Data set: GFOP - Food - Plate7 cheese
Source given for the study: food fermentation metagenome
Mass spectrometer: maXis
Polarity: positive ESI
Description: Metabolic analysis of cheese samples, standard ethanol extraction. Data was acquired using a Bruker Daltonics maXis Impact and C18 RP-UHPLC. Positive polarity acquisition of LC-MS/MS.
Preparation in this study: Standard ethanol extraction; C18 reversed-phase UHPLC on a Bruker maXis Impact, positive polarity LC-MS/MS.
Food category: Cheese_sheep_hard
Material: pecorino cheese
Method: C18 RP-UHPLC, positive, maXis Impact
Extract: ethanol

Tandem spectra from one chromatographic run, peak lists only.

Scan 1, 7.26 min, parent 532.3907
• [89.062, 381]
• [121.066, 371]
• [133.087, 726]
• [147.085, 201]
• [165.095, 336]
• [209.119, 404]
• [233.192, 999]
• [277.221, 663]
• [403.242, 506]
• [515.365, 317]

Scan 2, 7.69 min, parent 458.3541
• [89.061, 231]
• [121.066, 999]
• [133.087, 527]
• [147.082, 238]
• [165.093, 528]
• [209.120, 196]
• [247.209, 856]
• [291.235, 413]
• [315.185, 561]
• [337.167, 203]

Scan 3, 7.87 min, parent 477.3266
• [474.353, 201]
• [477.326, 999]

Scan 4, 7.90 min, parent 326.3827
• [184.209, 39]
• [186.224, 222]
• [187.226, 21]
• [326.382, 999]

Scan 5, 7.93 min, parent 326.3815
• [184.208, 35]
• [186.223, 175]
• [187.228, 43]
• [326.382, 999]

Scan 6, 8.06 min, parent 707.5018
• [133.087, 23]
• [707.500, 999]

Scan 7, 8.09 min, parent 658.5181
• [89.061, 235]
• [133.088, 999]
• [177.113, 396]
• [265.168, 120]
• [459.283, 254]
• [658.527, 198]

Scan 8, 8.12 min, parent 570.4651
• [89.061, 434]
• [133.088, 999]
• [134.092, 120]
• [177.114, 393]
• [221.139, 68]
• [283.177, 66]
• [371.230, 590]

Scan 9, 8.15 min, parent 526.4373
• [89.061, 651]
• [133.087, 999]
• [177.115, 400]
• [239.157, 144]
• [283.180, 107]
• [327.203, 578]
• [328.210, 128]

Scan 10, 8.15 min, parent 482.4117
• [89.060, 604]
• [133.087, 999]
• [177.113, 373]
• [283.175, 925]

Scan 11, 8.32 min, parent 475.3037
• [251.050, 877]
• [253.057, 44]
• [307.114, 999]
• [308.120, 169]
• [363.130, 74]
• [363.176, 873]
• [364.179, 272]
• [419.243, 96]
• [420.236, 44]

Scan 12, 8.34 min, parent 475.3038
• [251.050, 999]
• [252.054, 108]
• [307.113, 733]
• [308.118, 200]
• [309.119, 30]
• [363.103, 39]
• [363.177, 683]
• [364.179, 189]
• [365.188, 30]
• [419.237, 114]

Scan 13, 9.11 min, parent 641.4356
• [283.268, 48]
• [641.440, 999]

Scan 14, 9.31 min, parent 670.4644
• [117.088, 39]
• [389.260, 40]
• [505.340, 46]
• [667.400, 48]
• [670.460, 999]

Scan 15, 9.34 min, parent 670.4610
• [175.135, 34]
• [563.380, 45]
• [622.039, 37]
• [667.404, 57]
• [670.460, 999]

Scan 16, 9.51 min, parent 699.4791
• [175.134, 41]
• [505.338, 41]
• [603.541, 57]
• [699.484, 999]

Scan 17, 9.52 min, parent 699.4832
• [371.246, 32]
• [389.250, 31]
• [447.290, 32]
• [603.544, 40]
• [699.485, 999]

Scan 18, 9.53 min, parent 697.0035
• [157.101, 796]
• [693.468, 999]

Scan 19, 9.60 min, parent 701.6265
• [355.302, 109]
• [384.329, 999]
• [385.333, 380]
• [401.356, 347]
• [402.358, 194]
• [665.605, 378]
• [666.602, 194]
• [698.472, 115]
• [699.482, 270]
• [699.981, 217]

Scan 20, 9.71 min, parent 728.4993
• [389.259, 33]
• [447.291, 43]
• [728.503, 999]

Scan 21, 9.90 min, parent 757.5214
• [184.073, 114]
• [389.249, 26]
• [447.302, 35]
• [505.332, 26]
• [755.462, 46]
• [757.521, 999]

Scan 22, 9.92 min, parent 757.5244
• [175.129, 23]
• [184.075, 81]
• [186.127, 28]
• [447.298, 28]
• [505.338, 30]
• [621.428, 31]
• [679.464, 22]
• [755.453, 32]
• [757.522, 999]

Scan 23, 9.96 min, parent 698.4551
• [87.045, 62]
• [603.540, 79]
• [675.446, 44]
• [698.458, 999]

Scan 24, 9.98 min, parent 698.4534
• [475.291, 54]
• [603.534, 86]
• [675.942, 49]
• [698.458, 999]

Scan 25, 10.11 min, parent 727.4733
• [704.466, 48]
• [704.971, 84]
• [727.476, 999]

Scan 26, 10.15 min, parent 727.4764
• [87.045, 50]
• [417.247, 50]
• [475.290, 49]
• [727.478, 999]

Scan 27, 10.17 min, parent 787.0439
• [157.102, 59]
• [184.074, 181]
• [331.217, 32]
• [389.262, 42]
• [447.278, 26]
• [785.534, 174]
• [787.046, 999]

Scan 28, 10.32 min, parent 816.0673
• [184.074, 22]
• [331.213, 20]
• [337.107, 27]
• [389.251, 30]
• [447.296, 35]
• [505.339, 29]
• [563.375, 27]
• [621.418, 24]
• [814.550, 79]
• [816.066, 999]

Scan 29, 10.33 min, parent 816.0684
• [117.091, 29]
• [184.075, 45]
• [389.249, 26]
• [447.301, 20]
• [505.339, 50]
• [563.386, 38]
• [621.427, 25]
• [679.462, 27]
• [814.558, 101]
• [816.065, 999]

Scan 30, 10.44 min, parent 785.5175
• [87.045, 45]
• [184.074, 130]
• [200.122, 52]
• [287.186, 34]
• [417.239, 45]
• [533.326, 69]
• [591.375, 36]
• [649.412, 33]
• [762.514, 38]
• [785.518, 999]

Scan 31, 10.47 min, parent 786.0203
• [87.045, 63]
• [184.076, 120]
• [284.813, 48]
• [475.297, 48]
• [533.335, 56]
• [762.496, 35]
• [762.548, 35]
• [763.027, 33]
• [763.517, 50]
• [786.021, 999]

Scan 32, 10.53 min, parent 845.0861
• [117.090, 24]
• [175.134, 30]
• [184.075, 92]
• [389.255, 36]
• [563.377, 38]
• [621.421, 41]
• [679.468, 30]
• [737.502, 38]
• [843.577, 107]
• [845.086, 999]

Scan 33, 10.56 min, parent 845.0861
• [117.091, 36]
• [157.104, 24]
• [184.075, 126]
• [505.329, 36]
• [563.381, 31]
• [621.427, 45]
• [679.468, 36]
• [680.462, 28]
• [843.575, 80]
• [845.088, 999]

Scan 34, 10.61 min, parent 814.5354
• [200.121, 23]
• [417.245, 25]
• [418.261, 20]
• [475.295, 30]
• [533.328, 31]
• [591.372, 32]
• [649.418, 38]
• [650.421, 29]
• [707.452, 24]
• [814.540, 999]

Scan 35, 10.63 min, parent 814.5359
• [87.044, 19]
• [417.247, 32]
• [475.293, 38]
• [533.315, 22]
• [591.377, 24]
• [650.415, 20]
• [707.452, 32]
• [791.539, 25]
• [792.033, 44]
• [814.538, 999]

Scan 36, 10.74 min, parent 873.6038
• [117.092, 34]
• [157.105, 28]
• [233.182, 24]
• [447.294, 55]
• [505.328, 26]
• [563.391, 30]
• [679.471, 34]
• [737.519, 40]
• [853.583, 24]
• [873.606, 999]

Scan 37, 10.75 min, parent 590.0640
• [587.558, 107]
• [588.559, 63]
• [590.068, 999]

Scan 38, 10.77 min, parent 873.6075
• [157.110, 37]
• [184.078, 28]
• [215.154, 31]
• [447.293, 43]
• [505.340, 40]
• [563.380, 39]
• [621.417, 38]
• [680.466, 29]
• [795.548, 26]
• [873.607, 999]

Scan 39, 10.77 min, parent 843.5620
• [87.044, 26]
• [184.073, 49]
• [200.124, 22]
• [341.203, 25]
• [417.247, 24]
• [475.289, 29]
• [649.414, 58]
• [821.061, 22]
• [841.586, 42]
• [843.559, 999]

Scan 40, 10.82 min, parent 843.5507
• [184.075, 111]
• [200.125, 86]
• [229.139, 56]
• [765.503, 56]
• [843.562, 999]

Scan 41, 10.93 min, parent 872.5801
• [87.045, 45]
• [99.080, 33]
• [200.119, 45]
• [475.290, 35]
• [533.333, 31]
• [591.372, 44]
• [649.413, 32]
• [707.455, 29]
• [765.500, 34]
• [872.580, 999]

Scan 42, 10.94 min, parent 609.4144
• [389.250, 45]
• [447.292, 60]
• [467.304, 49]
• [607.533, 63]
• [609.416, 999]

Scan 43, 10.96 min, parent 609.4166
• [310.312, 45]
• [563.384, 45]
• [607.528, 44]
• [609.415, 999]

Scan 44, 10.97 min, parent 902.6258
• [157.105, 27]
• [186.121, 34]
• [233.178, 28]
• [447.296, 31]
• [505.341, 34]
• [621.414, 28]
• [679.452, 25]
• [737.495, 44]
• [795.538, 27]
• [902.628, 999]

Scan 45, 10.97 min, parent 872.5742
• [87.043, 30]
• [200.121, 26]
• [417.250, 35]
• [475.287, 57]
• [533.324, 27]
• [649.412, 34]
• [707.466, 42]
• [765.510, 40]
• [850.086, 28]
• [872.580, 999]

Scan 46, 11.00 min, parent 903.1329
• [157.102, 28]
• [186.125, 30]
• [447.298, 57]
• [505.343, 31]
• [621.418, 50]
• [679.466, 44]
• [737.499, 30]
• [795.547, 30]
• [901.600, 73]
• [903.131, 999]

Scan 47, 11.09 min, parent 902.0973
• [87.044, 72]
• [200.118, 35]
• [417.249, 33]
• [533.338, 45]
• [591.375, 35]
• [592.383, 32]
• [765.513, 30]
• [823.547, 35]
• [899.624, 41]
• [902.104, 999]

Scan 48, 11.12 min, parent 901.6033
• [87.044, 31]
• [200.120, 28]
• [417.248, 45]
• [475.287, 37]
• [591.380, 23]
• [649.419, 45]
• [707.467, 33]
• [823.534, 38]
• [899.125, 43]
• [901.600, 999]

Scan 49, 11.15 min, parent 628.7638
• [447.295, 33]
• [467.814, 35]
• [625.312, 34]
• [628.761, 999]

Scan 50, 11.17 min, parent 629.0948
• [389.254, 26]
• [429.285, 29]
• [447.303, 34]
• [467.311, 36]
• [467.813, 27]
• [496.826, 22]
• [585.533, 22]
• [621.427, 29]
• [622.430, 34]
• [629.097, 999]

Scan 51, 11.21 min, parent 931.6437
• [264.189, 25]
• [447.291, 26]
• [505.332, 36]
• [563.382, 33]
• [929.148, 26]
• [931.647, 999]

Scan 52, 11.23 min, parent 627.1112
• [438.785, 122]
• [447.292, 155]
• [496.333, 125]
• [505.340, 155]
• [621.422, 175]
• [623.037, 121]
• [624.037, 999]
• [624.386, 167]
• [625.034, 136]
• [625.402, 123]

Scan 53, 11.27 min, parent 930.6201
• [87.044, 42]
• [99.082, 40]
• [175.136, 45]
• [417.244, 36]
• [533.331, 42]
• [591.375, 46]
• [649.417, 43]
• [707.462, 50]
• [928.640, 58]
• [930.622, 999]

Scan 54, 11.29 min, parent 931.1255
• [206.143, 29]
• [475.290, 30]
• [533.332, 31]
• [591.380, 40]
• [649.417, 33]
• [707.454, 43]
• [765.510, 48]
• [823.541, 51]
• [928.655, 31]
• [931.124, 999]

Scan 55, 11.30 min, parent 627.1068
• [542.012, 153]
• [613.750, 117]
• [623.035, 214]
• [623.376, 113]
• [624.036, 999]
• [624.386, 317]
• [625.039, 158]
• [625.422, 114]

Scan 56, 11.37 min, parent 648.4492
• [389.255, 40]
• [438.288, 45]
• [438.794, 46]
• [621.420, 43]
• [648.440, 999]

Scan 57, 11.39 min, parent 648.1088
• [186.124, 34]
• [409.268, 28]
• [525.354, 29]
• [648.108, 999]

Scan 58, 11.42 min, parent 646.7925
• [371.240, 397]
• [389.257, 531]
• [409.268, 687]
• [409.774, 406]
• [438.294, 535]
• [447.301, 999]
• [467.310, 535]
• [467.816, 535]
• [563.376, 558]
• [564.372, 361]

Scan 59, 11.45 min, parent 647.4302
• [176.066, 71]
• [389.251, 84]
• [409.772, 94]
• [447.300, 73]
• [496.335, 99]
• [505.340, 132]
• [563.383, 125]
• [621.423, 89]
• [632.418, 86]
• [647.427, 999]

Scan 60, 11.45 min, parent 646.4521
• [389.255, 566]
• [438.290, 554]
• [438.797, 629]
• [447.293, 647]
• [452.275, 739]
• [467.311, 999]
• [563.386, 635]
• [621.421, 681]
• [632.095, 704]
• [632.423, 987]
